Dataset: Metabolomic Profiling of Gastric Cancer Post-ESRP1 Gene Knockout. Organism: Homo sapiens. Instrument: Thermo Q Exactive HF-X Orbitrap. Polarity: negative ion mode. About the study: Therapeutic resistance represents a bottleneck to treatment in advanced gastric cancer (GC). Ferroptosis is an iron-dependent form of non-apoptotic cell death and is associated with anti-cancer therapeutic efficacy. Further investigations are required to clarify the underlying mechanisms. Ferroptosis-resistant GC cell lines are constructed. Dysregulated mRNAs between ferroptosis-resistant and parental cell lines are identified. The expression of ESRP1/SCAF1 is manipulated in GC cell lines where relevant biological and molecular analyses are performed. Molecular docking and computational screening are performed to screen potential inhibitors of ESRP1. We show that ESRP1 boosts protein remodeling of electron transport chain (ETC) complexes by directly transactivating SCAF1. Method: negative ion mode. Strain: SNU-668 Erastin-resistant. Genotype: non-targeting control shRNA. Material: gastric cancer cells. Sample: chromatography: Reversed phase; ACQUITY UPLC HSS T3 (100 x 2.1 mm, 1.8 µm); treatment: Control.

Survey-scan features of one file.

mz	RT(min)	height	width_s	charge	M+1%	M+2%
268.7616	7.37	4.3e6	4	-	-	-
251.8307	7.38	1.3e8	4	1	24	64
249.8336	7.38	8.8e7	4	1	24	-
132.8853	7.38	8.5e7	5	1	10	17
318.7343	7.38	4.5e7	4	1	36	-
300.7683	7.38	3.3e7	4	1	33	89
345.7532	7.38	2.0e7	4	1	34	93
316.7372	7.38	1.9e7	3	1	33	-
324.7258	7.38	1.6e7	4	1	29	30
349.7476	7.38	1.2e7	4	1	30	32
343.7561	7.38	9.5e6	4	-	-	-
424.6829	7.38	8.4e6	4	-	-	-
348.7511	7.38	7.4e6	4	-	-	-
434.7116	7.38	6.3e6	4	1	33	62
311.7980	7.38	5.3e6	5	-	-	-
370.7750	7.38	5.0e6	4	1	39	-
224.8116	7.39	2.5e8	4	1	26	77
128.8911	7.39	1.9e8	5	1	13	107
138.9200	7.39	1.5e8	7	1	1	78
222.8144	7.39	1.4e8	4	-	-	-
228.8058	7.39	8.5e7	4	1	21	27
320.7314	7.39	5.1e7	4	1	36	71
255.8250	7.39	2.8e7	4	1	19	19
263.8568	7.39	2.6e7	6	1	20	-
298.7712	7.39	1.3e7	5	-	-	-
328.7632	7.39	1.1e7	4	-	-	-
422.6858	7.39	5.9e6	4	1	44	-
314.7914	7.39	5.3e6	6	-	-	-
299.7720	7.39	5.1e6	5	-	-	-
396.6879	7.39	4.3e6	4	-	-	-
329.7642	7.39	4.2e6	4	-	-	-
404.7196	7.39	4.1e6	4	-	-	-
408.7141	7.39	4.1e6	5	-	-	-
261.8596	7.39	5.4e7	6	-	-	-
259.8624	7.39	4.1e7	6	1	28	-
223.8152	7.39	3.8e7	4	-	-	-
139.9207	7.39	2.1e7	6	-	-	-
110.9249	7.39	1.9e7	7	1	15	64
304.7625	7.39	1.9e7	4	1	31	35
330.7603	7.39	1.2e7	5	1	29	58
303.7662	7.39	1.0e7	5	-	-	-
327.7872	7.39	8.0e6	5	1	37	86
426.6798	7.39	7.8e6	3	1	38	54
308.8001	7.39	7.4e6	5	-	-	-
154.9692	7.39	5.9e6	9	-	-	-
326.7658	7.39	4.9e6	5	-	-	-
432.7144	7.39	4.1e6	4	-	-	-
234.8404	7.40	1.7e8	5	1	24	63
232.8433	7.40	1.1e8	5	1	25	-
159.9045	7.40	4.3e7	5	1	8	-
238.8347	7.40	3.5e7	5	1	18	21
310.7971	7.40	1.4e7	5	-	-	-
406.7168	7.40	5.4e6	4	-	-	-
155.9103	7.41	2.5e8	5	1	12	75
312.7943	7.41	1.1e7	5	-	-	-
338.7919	7.41	6.6e6	6	1	34	-
446.7376	7.41	6.3e6	5	1	46	41
313.7951	7.41	4.1e6	5	-	-	-
348.8207	7.42	1.2e7	2	1	29	66
442.7431	7.42	1.1e7	5	1	40	82
452.7719	7.42	9.3e6	2	-	-	-
454.7693	7.42	7.7e6	2	1	39	55
346.8236	7.42	6.5e6	3	-	-	-
320.8259	7.42	5.9e6	3	1	31	51
453.7732	7.42	5.1e6	3	-	-	-
445.7412	7.42	4.3e6	5	-	-	-
450.7749	7.42	4.0e6	2	-	-	-
244.8694	7.43	1.4e8	6	1	22	48
242.8722	7.43	1.1e8	6	1	24	-
269.8913	7.43	2.9e7	8	1	25	94
165.9391	7.43	2.3e7	11	1	14	44
248.8637	7.43	1.5e7	6	1	14	10
358.8495	7.43	1.3e7	5	1	36	56
462.8009	7.43	1.1e7	2	-	-	-
273.8857	7.43	8.8e6	8	1	18	16
464.7979	7.43	8.3e6	4	1	42	38
120.9537	7.43	6.0e6	2	-	-	-
463.8015	7.43	5.6e6	4	-	-	-
460.8038	7.43	4.5e6	4	-	-	-
356.8524	7.43	1.0e7	5	1	38	-
472.8296	7.43	9.4e6	4	-	-	-
130.9826	7.43	7.1e6	2	-	-	-
470.8322	7.43	6.9e6	3	1	48	-
474.8269	7.43	5.8e6	4	1	44	36
473.8306	7.43	5.2e6	3	-	-	-
576.7812	7.43	4.7e6	3	1	59	86
588.8077	7.43	4.1e6	3	-	-	-
252.9012	7.44	1.4e8	4	1	26	89
158.9777	7.44	1.0e8	3	1	2	15
148.9489	7.44	9.5e7	5	1	2	47
262.9300	7.44	7.8e7	3	1	27	59
272.9588	7.44	4.4e7	2	1	27	24
256.8955	7.44	3.9e7	4	1	18	15
279.9200	7.44	3.5e7	4	1	25	58
366.8810	7.44	2.0e7	3	1	39	97
376.9099	7.44	1.9e7	3	-	-	-
378.9069	7.44	1.4e7	3	1	40	29
149.9495	7.44	1.3e7	5	1	8	36
386.9388	7.44	1.2e7	2	-	-	-
159.9783	7.44	1.1e7	3	1	15	-
482.8584	7.44	9.0e6	3	1	47	54
266.9245	7.44	8.4e6	3	1	16	-
377.9111	7.44	8.2e6	3	-	-	-
370.8753	7.44	7.9e6	4	1	28	19
480.8612	7.44	6.8e6	3	-	-	-
175.9679	7.44	6.7e6	4	1	12	14
289.9489	7.44	6.4e6	2	-	-	-
490.8900	7.44	6.1e6	2	-	-	-
387.9399	7.44	6.0e6	2	-	-	-
388.9361	7.44	5.6e6	2	1	28	-
492.8873	7.44	5.5e6	2	1	52	41
586.8101	7.44	5.2e6	3	-	-	-
152.9434	7.44	4.3e6	5	-	-	-
481.8623	7.44	4.3e6	3	-	-	-
491.8913	7.44	4.3e6	2	-	-	-
500.9187	7.44	4.0e6	2	-	-	-
120.9538	7.45	7.6e6	4	1	17	42
224.9059	7.45	6.8e6	4	1	25	95
234.9348	7.45	6.0e6	3	1	21	54
161.8415	7.47	5.0e6	4	-	-	-
168.8314	7.47	4.4e6	3	-	-	-
163.8388	7.47	4.4e6	8	-	-	-
162.8417	7.47	2.1e7	3	-	-	-
164.8386	7.47	1.9e7	3	-	-	-
166.8350	7.47	8.8e6	3	-	-	-
160.8411	7.49	9.2e7	11	-	-	-
170.8324	7.49	1.3e7	4	1	7	54
168.8354	7.49	9.0e6	4	-	-	-
158.8458	7.49	6.6e6	10	-	-	-
310.7971	7.49	5.7e6	5	-	-	-
312.7943	7.49	4.3e6	5	-	-	-
162.8382	7.50	8.8e7	11	-	-	-
234.8404	7.50	4.9e7	7	1	22	64
232.8433	7.50	3.2e7	7	-	-	-
238.8347	7.50	1.0e7	7	1	18	21
302.7654	7.50	4.0e6	8	-	-	-
300.7682	7.51	4.5e6	6	-	-	-
224.8115	7.51	1.5e7	9	1	22	78
80.9737	7.51	1.3e7	10	-	-	-
164.8352	7.52	2.8e7	11	-	-	-
222.8144	7.52	8.1e6	9	1	24	-
261.8596	7.52	8.1e6	9	-	-	-
259.8624	7.52	7.0e6	9	-	-	-
228.8058	7.52	5.5e6	8	-	-	-
320.7313	7.52	5.0e6	8	-	-	-
263.8567	7.52	4.4e6	8	-	-	-
318.7342	7.52	4.4e6	8	-	-	-
182.9293	7.56	5.8e7	11	1	14	45
209.9484	7.56	2.9e7	12	1	13	15
92.9269	7.56	6.5e6	6	-	-	-
153.8676	7.58	1.6e7	12	-	-	-
89.0233	7.59	1.2e7	10	-	-	-
155.8647	7.59	1.0e7	13	-	-	-
92.9269	7.59	6.0e6	2	-	-	-
148.9488	7.64	2.6e7	2	-	-	-
91.0026	7.65	4.8e7	13	-	-	-
80.9737	7.65	8.4e6	2	-	-	-
92.9269	7.67	6.2e6	6	-	-	-
80.9738	7.69	6.4e6	7	-	-	-
92.9269	7.76	6.0e6	5	-	-	-
91.0026	7.78	5.2e7	8	-	-	-
92.9269	7.80	5.3e6	3	-	-	-
91.0026	7.81	4.5e7	2	-	-	-
80.9738	7.81	4.7e6	3	-	-	-
92.9271	7.83	4.6e6	1	-	-	-
91.0026	7.85	4.6e7	3	-	-	-
92.9269	7.86	4.4e6	3	-	-	-
158.9777	7.89	1.7e7	9	-	-	-
96.9590	7.89	4.1e6	1	-	-	-
91.0025	7.90	4.9e7	2	-	-	-
96.9590	7.91	4.2e6	3	-	-	-
91.0025	7.92	4.3e7	2	-	-	-
110.9249	7.93	4.1e6	3	-	-	-
158.9777	7.95	1.2e7	2	-	-	-
80.9737	7.98	5.1e6	5	-	-	-
91.0025	7.98	4.4e7	2	-	-	-
